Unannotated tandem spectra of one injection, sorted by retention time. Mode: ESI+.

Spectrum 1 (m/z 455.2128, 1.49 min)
++++ [70-100%]: 223.0709
+++ [30-70%]: 195.0753
++ [10-30%]: 224.0722,116.0709,294.1438
+ [0-10%]: 232.1453,295.1463,196.0765,322.1397,260.1310

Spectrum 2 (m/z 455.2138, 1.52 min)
++++ [70-100%]: 223.0704,195.0755
++ [10-30%]: 116.0720,224.0740,322.1376,196.0767
+ [0-10%]: 294.1444,213.0893,239.0869,215.1373

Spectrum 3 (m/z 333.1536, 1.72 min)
++++ [70-100%]: 149.0590
++ [10-30%]: 105.0348,150.0632
+ [0-10%]: 86.0983,217.1323

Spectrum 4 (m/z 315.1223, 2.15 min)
++++ [70-100%]: 149.0593
+++ [30-70%]: 105.0350
++ [10-30%]: 86.0978
+ [0-10%]: 121.0906,150.0622,267.1436,116.0711,120.0809,84.0820,166.0866

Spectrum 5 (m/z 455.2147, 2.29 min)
++++ [70-100%]: 223.0705
+++ [30-70%]: 195.0756
++ [10-30%]: 116.0701,224.0748
+ [0-10%]: 213.0746,322.1410,267.1222,294.1437,265.1544,196.0776

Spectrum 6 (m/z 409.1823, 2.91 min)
++++ [70-100%]: 409.1832
+++ [30-70%]: 407.1886
++ [10-30%]: 349.1831
+ [0-10%]: 136.0761,120.0818,350.1856,129.1019,195.0867

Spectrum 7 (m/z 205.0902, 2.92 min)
++++ [70-100%]: 163.0269,145.0171
+++ [30-70%]: 100.9921,161.0645,189.0423,139.0519,119.0009
++ [10-30%]: 183.0782,126.0439,143.0019

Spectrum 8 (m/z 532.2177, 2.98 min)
++++ [70-100%]: 473.1437
++ [10-30%]: 474.1474,275.0898
+ [0-10%]: 532.2167,475.1510,297.1136,325.1063,293.0806,342.1098,265.0829

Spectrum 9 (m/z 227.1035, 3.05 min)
++++ [70-100%]: 163.0269,207.0533,145.0173
+++ [30-70%]: 189.0424,161.0647,181.0376,100.9923,139.0517
++ [10-30%]: 119.0018,126.0445

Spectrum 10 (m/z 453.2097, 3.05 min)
++++ [70-100%]: 453.2093
++ [10-30%]: 451.2140
+ [0-10%]: 393.2093,120.0806,110.0718,86.0983,136.0747,279.1673,199.0782,394.2072

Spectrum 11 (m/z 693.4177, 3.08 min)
++++ [70-100%]: 279.1693
+++ [30-70%]: 120.0816
++ [10-30%]: 280.1725,86.0980,415.2541,133.0851
+ [0-10%]: 166.0864

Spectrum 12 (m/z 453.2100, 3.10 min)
++++ [70-100%]: 451.2147,453.2093
++ [10-30%]: 393.2101
+ [0-10%]: 394.2123,136.0752,129.1026

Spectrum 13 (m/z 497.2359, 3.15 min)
++++ [70-100%]: 497.2365
+ [0-10%]: 120.0810,129.1030,136.0754,249.1199,110.0723

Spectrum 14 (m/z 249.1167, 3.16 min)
++++ [70-100%]: 163.0275,207.0531,233.0691,145.0170,161.0647,189.0427
+++ [30-70%]: 227.1036,205.0912,249.1169,139.0515

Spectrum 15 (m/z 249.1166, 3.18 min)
++++ [70-100%]: 163.0275,233.0694,207.0538,145.0170,161.0638
+++ [30-70%]: 189.0427,227.1046,100.9925,249.1167,181.0386

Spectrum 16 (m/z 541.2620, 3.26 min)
++++ [70-100%]: 541.2623
+ [0-10%]: 539.2649,213.1216,122.0717,136.0744,86.0987,215.1368,120.0807

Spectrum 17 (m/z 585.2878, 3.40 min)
++++ [70-100%]: 585.2878
+++ [30-70%]: 583.2929
+ [0-10%]: 525.2862,120.0823,129.1017,201.1214

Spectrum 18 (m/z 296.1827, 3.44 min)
++++ [70-100%]: 89.0618
+++ [30-70%]: 73.0310,133.0860
++ [10-30%]: 177.1116,102.0681
+ [0-10%]: 87.0469,115.0743,58.0462,80.0559,111.0756

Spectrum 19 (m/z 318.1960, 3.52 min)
++++ [70-100%]: 89.0617
+++ [30-70%]: 133.0859,73.0310
++ [10-30%]: 102.0686,87.0460,177.1118,80.0565
+ [0-10%]: 58.0455,196.0968,90.0657

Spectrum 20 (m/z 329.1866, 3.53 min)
++++ [70-100%]: 89.0612,133.0860
+++ [30-70%]: 177.1104
++ [10-30%]: 149.0600,131.0654,144.0739,73.0299
+ [0-10%]: 87.0453,166.0850,120.0816

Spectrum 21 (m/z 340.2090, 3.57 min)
++++ [70-100%]: 89.0613
+++ [30-70%]: 133.0864,73.0312
++ [10-30%]: 177.1120,102.0690,87.0459,124.0792
+ [0-10%]: 164.0709,80.0574,90.0645

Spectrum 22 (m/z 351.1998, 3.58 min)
++++ [70-100%]: 89.0612,133.0860
+++ [30-70%]: 177.1112
++ [10-30%]: 73.0313
+ [0-10%]: 87.0459,217.0987,102.0690,221.1391,191.0766,80.0562

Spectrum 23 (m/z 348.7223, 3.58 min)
++++ [70-100%]: 89.0613
+++ [30-70%]: 133.0861
++ [10-30%]: 73.0314,177.1108,102.0681,80.0570,124.0815
+ [0-10%]: 87.0462,147.0425,221.1356

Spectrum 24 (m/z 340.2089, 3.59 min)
++++ [70-100%]: 89.0614
+++ [30-70%]: 133.0861,73.0312
++ [10-30%]: 102.0693,80.0571,124.0803,87.0459,177.1119
+ [0-10%]: 58.0469,120.0815

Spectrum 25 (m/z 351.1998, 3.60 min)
++++ [70-100%]: 89.0609,133.0854
+++ [30-70%]: 177.1113
++ [10-30%]: 73.0312,134.0930,80.0559,196.0947,102.0687,87.0460,349.1799

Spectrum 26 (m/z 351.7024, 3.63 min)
++++ [70-100%]: 196.0965
++ [10-30%]: 89.0623,136.0736,197.0984,139.0384,133.0848
+ [0-10%]: 133.0654,349.1777,98.0977,221.1644

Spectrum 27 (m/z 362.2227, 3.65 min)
++++ [70-100%]: 89.0615
+++ [30-70%]: 133.0856,73.0314
++ [10-30%]: 102.0686,80.0571,58.0462,87.0459,177.1119,124.0817
+ [0-10%]: 90.0662

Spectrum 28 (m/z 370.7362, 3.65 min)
++++ [70-100%]: 89.0614,133.0866
++ [10-30%]: 177.1111,102.0692,73.0312,80.0566,124.0805
+ [0-10%]: 87.0457,134.0908,144.0733

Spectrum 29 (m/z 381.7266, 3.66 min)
++++ [70-100%]: 89.0615,133.0858
+++ [30-70%]: 177.1113
++ [10-30%]: 233.0702,251.0791,359.1841,180.1033,80.0570
+ [0-10%]: 196.0860,73.0323

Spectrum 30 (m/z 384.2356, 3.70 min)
++++ [70-100%]: 89.0613,180.1012,133.0862
+++ [30-70%]: 73.0310
++ [10-30%]: 102.0686,177.1106,181.1037,87.0459,124.0796,80.0568

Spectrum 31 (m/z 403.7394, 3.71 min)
++++ [70-100%]: 89.0611,133.0861
+++ [30-70%]: 177.1120
++ [10-30%]: 261.1015,144.0780,73.0307,102.0680,277.0970,207.0534
+ [0-10%]: 218.0966

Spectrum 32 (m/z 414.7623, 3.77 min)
++++ [70-100%]: 89.0613,133.0860
++ [10-30%]: 293.1465,177.1113,220.1315,86.0989,80.0563,102.0690,180.1006,143.1168

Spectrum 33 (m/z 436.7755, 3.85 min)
++++ [70-100%]: 180.1025,89.0601
+++ [30-70%]: 195.0861,120.0800,181.0980,150.0926,166.0877,124.0773,151.0828,194.0811

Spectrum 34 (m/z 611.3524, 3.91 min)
++++ [70-100%]: 466.2335
+++ [30-70%]: 467.2392,591.3184,468.2465
++ [10-30%]: 359.1588,592.3203,343.1645,360.1648
+ [0-10%]: 344.1713,469.2498

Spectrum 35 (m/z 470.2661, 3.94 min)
++++ [70-100%]: 345.1800
+++ [30-70%]: 470.2646
++ [10-30%]: 346.1827,344.1726,166.0860,180.1019
+ [0-10%]: 126.0909,285.1606,120.0814,347.1861

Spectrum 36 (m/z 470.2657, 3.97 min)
++++ [70-100%]: 345.1798
+++ [30-70%]: 470.2654,180.1006
++ [10-30%]: 346.1822,344.1719,166.0839,120.0814,468.3044,181.1042
+ [0-10%]: 343.1660

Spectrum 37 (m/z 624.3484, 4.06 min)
++++ [70-100%]: 622.0289
+++ [30-70%]: 466.2332,467.2392
++ [10-30%]: 591.3174,468.2462,540.0059
+ [0-10%]: 592.3211,343.1648,344.1719,469.2514

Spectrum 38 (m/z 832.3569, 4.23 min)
++++ [70-100%]: 180.1015,303.1697
++ [10-30%]: 304.1734,181.1046,530.1950
+ [0-10%]: 528.1800,403.0934,531.1957

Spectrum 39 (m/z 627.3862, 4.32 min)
++++ [70-100%]: 468.2491
+++ [30-70%]: 593.3337,303.1690,229.1531,469.2527
++ [10-30%]: 272.1747,344.1741,180.1011,343.1653,594.3367

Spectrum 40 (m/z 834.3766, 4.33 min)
++++ [70-100%]: 180.1013
++ [10-30%]: 530.1962,181.1047,305.1855
+ [0-10%]: 531.1989

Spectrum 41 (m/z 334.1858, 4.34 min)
++++ [70-100%]: 149.0586
++ [10-30%]: 105.0337,150.0628
+ [0-10%]: 180.1015,131.0724,166.0824,124.0764,174.0902,334.1817,123.0430

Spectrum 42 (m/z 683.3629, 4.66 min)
++++ [70-100%]: 266.1013
+++ [30-70%]: 192.1012
++ [10-30%]: 194.1170,303.1697,204.1013,319.2017,391.1865,267.1050,389.1712,301.1542

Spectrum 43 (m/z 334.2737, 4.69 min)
++++ [70-100%]: 242.2115,334.2723,91.0561,149.0594
++ [10-30%]: 243.2129,105.0344
+ [0-10%]: 207.1133,92.0597,168.1031,108.0817

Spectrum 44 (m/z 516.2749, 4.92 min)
++++ [70-100%]: 162.1117
++ [10-30%]: 195.0917,163.1151
+ [0-10%]: 313.1561,252.1395,457.2049,142.9413,458.2050,237.1095,168.0977

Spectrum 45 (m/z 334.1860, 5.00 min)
++++ [70-100%]: 149.0591
++ [10-30%]: 105.0351,150.0612
+ [0-10%]: 81.0361,149.1336,123.0826,81.0710,79.0582,93.0745

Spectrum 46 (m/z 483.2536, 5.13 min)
++++ [70-100%]: 162.1120
++ [10-30%]: 424.1791,163.1156
+ [0-10%]: 322.1469

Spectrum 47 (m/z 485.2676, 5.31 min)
++++ [70-100%]: 162.1118
++ [10-30%]: 426.1973,163.1163
+ [0-10%]: 324.1613

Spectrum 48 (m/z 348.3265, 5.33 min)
++++ [70-100%]: 348.3240,256.2629
+++ [30-70%]: 91.0558
++ [10-30%]: 257.2663
+ [0-10%]: 109.0662,92.0581

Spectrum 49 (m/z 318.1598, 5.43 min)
++++ [70-100%]: 180.1016
++ [10-30%]: 206.0479,224.0610,242.0704,181.1025,217.1568,149.0594,316.3492
+ [0-10%]: 138.0898,315.3443

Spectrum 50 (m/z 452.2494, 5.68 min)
++++ [70-100%]: 413.2649
++ [10-30%]: 414.2706,309.2566,355.2632
+ [0-10%]: 310.2578,373.2709,356.2669,145.1015

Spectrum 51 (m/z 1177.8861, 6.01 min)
++++ [70-100%]: 357.2784
++ [10-30%]: 358.2817,375.2890,785.5936
+ [0-10%]: 786.5970,339.2678,376.2922

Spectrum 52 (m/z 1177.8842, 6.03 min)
++++ [70-100%]: 357.2780
++ [10-30%]: 358.2813,375.2890,785.5923
+ [0-10%]: 786.5958,339.2670,376.2924

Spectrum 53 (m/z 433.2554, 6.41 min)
++++ [70-100%]: 433.2555
+ [0-10%]: 373.2305,331.2209,97.0673,431.3164,127.0742,111.0821,414.3097,431.2347,99.0438

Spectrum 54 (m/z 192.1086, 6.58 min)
++++ [70-100%]: 138.0648
++ [10-30%]: 110.0707,123.0433
+ [0-10%]: 135.0474,69.0478

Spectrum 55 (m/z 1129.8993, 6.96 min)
++++ [70-100%]: 359.2939
++ [10-30%]: 360.2979,341.2829
+ [0-10%]: 323.2733

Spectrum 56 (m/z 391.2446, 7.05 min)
++++ [70-100%]: 391.2458
++ [10-30%]: 357.2808
+ [0-10%]: 331.2274,109.1031,339.2683,147.1154,223.0619,123.0800,149.1319,121.1018

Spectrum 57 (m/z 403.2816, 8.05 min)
++++ [70-100%]: 403.2814
++ [10-30%]: 197.0804,401.2601,97.0658
+ [0-10%]: 255.1188,119.0860,187.0253,165.0901,123.0412,193.0889

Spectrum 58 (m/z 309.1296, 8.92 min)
++++ [70-100%]: 116.1075,181.0807
+++ [30-70%]: 309.1281,60.0477,123.0436,193.0861,109.1029,97.0659,72.0826,95.0857

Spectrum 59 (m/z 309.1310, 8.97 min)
++++ [70-100%]: 307.1526,109.1037,123.0441,121.0633
+++ [30-70%]: 121.1018,249.1101,309.1337,251.1241,116.1069,218.8658

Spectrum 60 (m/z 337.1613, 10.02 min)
++++ [70-100%]: 123.0809,335.1859,277.1426
+++ [30-70%]: 335.2189,193.0836,209.0750,335.1418,284.2913,163.1477,223.0918

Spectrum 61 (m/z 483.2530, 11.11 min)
++++ [70-100%]: 481.2626,123.0419
+++ [30-70%]: 137.0568,237.1066,209.0775,121.0629,179.0675,223.0936
++ [10-30%]: 181.0819,195.0958

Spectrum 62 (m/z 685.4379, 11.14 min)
++++ [70-100%]: 685.4384
+ [0-10%]: 123.0411,137.0576,181.0829,255.1221,195.0985,683.6011,253.1051,329.1601,237.1095

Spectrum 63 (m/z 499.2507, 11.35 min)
++++ [70-100%]: 123.0418
+++ [30-70%]: 181.0829,137.0576,237.1085,251.1261,193.0827,295.1497,235.1296,195.0985,179.0681

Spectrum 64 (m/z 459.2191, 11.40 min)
++++ [70-100%]: 123.0418,255.1179,137.0566
+++ [30-70%]: 183.0617,181.0823,197.0782,269.1334,195.0972,74.0988
++ [10-30%]: 193.0841

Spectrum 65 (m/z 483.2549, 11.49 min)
++++ [70-100%]: 481.2600
+++ [30-70%]: 123.0414,237.1069,181.0816,295.1505,121.0625,209.0781
++ [10-30%]: 195.0995,137.0574,483.2535

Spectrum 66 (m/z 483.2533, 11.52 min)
++++ [70-100%]: 481.2632,123.0421
+++ [30-70%]: 195.0999,181.0843,237.1114,483.2551,179.0683,137.0580
++ [10-30%]: 209.0779,295.1542

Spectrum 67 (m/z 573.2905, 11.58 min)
++++ [70-100%]: 123.0418
+++ [30-70%]: 137.0582,197.0763,181.0833,209.0787,329.1565,195.1001,193.0838,237.1096
++ [10-30%]: 211.0927

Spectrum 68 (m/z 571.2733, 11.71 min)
++++ [70-100%]: 123.0408
+++ [30-70%]: 195.0968,137.0563,181.0815,569.3072,209.0778,197.0754,255.1177,295.1489,253.1039

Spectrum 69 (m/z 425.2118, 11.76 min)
++++ [70-100%]: 123.0405
+++ [30-70%]: 181.0828,237.1079,295.1494,223.0923
++ [10-30%]: 423.2231,235.1281,179.0657,193.0832,209.0769

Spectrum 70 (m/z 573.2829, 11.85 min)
++++ [70-100%]: 123.0419
+++ [30-70%]: 181.0826,137.0562,255.1182,197.0758,195.0965,237.1061,209.0772,295.1479
++ [10-30%]: 223.0904

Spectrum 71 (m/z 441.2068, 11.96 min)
++++ [70-100%]: 123.0411
+++ [30-70%]: 181.0815,255.1182,237.1066,223.0913,195.0970
++ [10-30%]: 197.0771,137.0552,179.0670,251.1223

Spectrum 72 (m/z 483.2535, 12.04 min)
++++ [70-100%]: 481.2578
+++ [30-70%]: 123.0413,181.0822,137.0562,237.1083,209.0780
++ [10-30%]: 235.1263,223.0927,483.2574,195.0985

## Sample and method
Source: Homo sapiens
Acquired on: maXis
Preparation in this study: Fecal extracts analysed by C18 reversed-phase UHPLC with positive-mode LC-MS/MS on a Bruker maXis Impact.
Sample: material: feces; treatment: ketone supplementation with ketogenic diet; time: post supplementation; method: C18 RP-UHPLC, positive mode, Bruker maXis Impact
Data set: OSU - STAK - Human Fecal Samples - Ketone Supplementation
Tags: fecal, ketone, human
Accession: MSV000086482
